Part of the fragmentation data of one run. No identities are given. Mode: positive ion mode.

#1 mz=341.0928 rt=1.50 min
strong (>30%): 341.0929
medium (5-30%): 280.9908 280.9494 228.0914 215.0325 214.9653 152.0641
weak (<5%): 233.0410

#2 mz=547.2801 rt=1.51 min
strong (>30%): 547.2855
medium (5-30%): 530.3849 59.0622
weak (<5%): 404.2467 119.0846 59.0704

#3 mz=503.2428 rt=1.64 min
strong (>30%): 503.2497
medium (5-30%): 420.9679 384.9623 383.1495 338.9696 203.1012 133.0629 119.0869 105.0736
weak (<5%): 486.3542 485.2358 421.2483 382.8978 381.0648 380.8678 369.1697 323.2268 286.8434 282.0575 262.9835 249.1198 249.1075 128.9528 119.0491

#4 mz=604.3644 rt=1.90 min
strong (>30%): 604.3622
medium (5-30%): 88.1133
weak (<5%): 532.3354 526.1742

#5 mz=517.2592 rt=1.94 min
strong (>30%): 517.2603
medium (5-30%): 458.2946 119.0857
weak (<5%): 133.0621

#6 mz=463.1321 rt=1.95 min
strong (>30%): 281.0518 223.0660
medium (5-30%): 445.1200 418.8574 382.8605 371.0907 355.0674 341.0184 297.0868 297.0766 267.0157 207.0325
weak (<5%): 371.1091 355.0797 338.8884 265.0291 207.0195 149.0540 149.0420 128.9576

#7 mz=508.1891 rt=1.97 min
strong (>30%): 508.1866
medium (5-30%): 463.1160 371.1076 341.0158 325.8673 297.0801 281.0522 265.0187 223.0649
weak (<5%): 445.1319 355.0642

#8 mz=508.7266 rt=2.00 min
strong (>30%): 88.1146
medium (5-30%): 184.0813 149.0463

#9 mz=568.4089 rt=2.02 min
strong (>30%): 510.3566
medium (5-30%): 568.4095 492.3461 184.0734
weak (<5%): 104.1080

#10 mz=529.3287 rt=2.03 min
strong (>30%): 529.3314
medium (5-30%): 499.7882 492.3420 445.2065 104.1079
weak (<5%): 492.2747 489.2018 433.1996 433.1872 429.2100 327.2903 316.9406 240.0983 192.9654 184.0716 162.9478 124.9985 86.0972

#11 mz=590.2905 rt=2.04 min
strong (>30%): 532.3381 473.2680
medium (5-30%): 104.1054
weak (<5%): 580.2985 530.6136 477.0454 327.2811 146.9831

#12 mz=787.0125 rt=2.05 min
strong (>30%): 532.3376
medium (5-30%): 787.0142 533.3400 473.2644

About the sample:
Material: lipid standards
Method: positive mode
Run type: standard
Study: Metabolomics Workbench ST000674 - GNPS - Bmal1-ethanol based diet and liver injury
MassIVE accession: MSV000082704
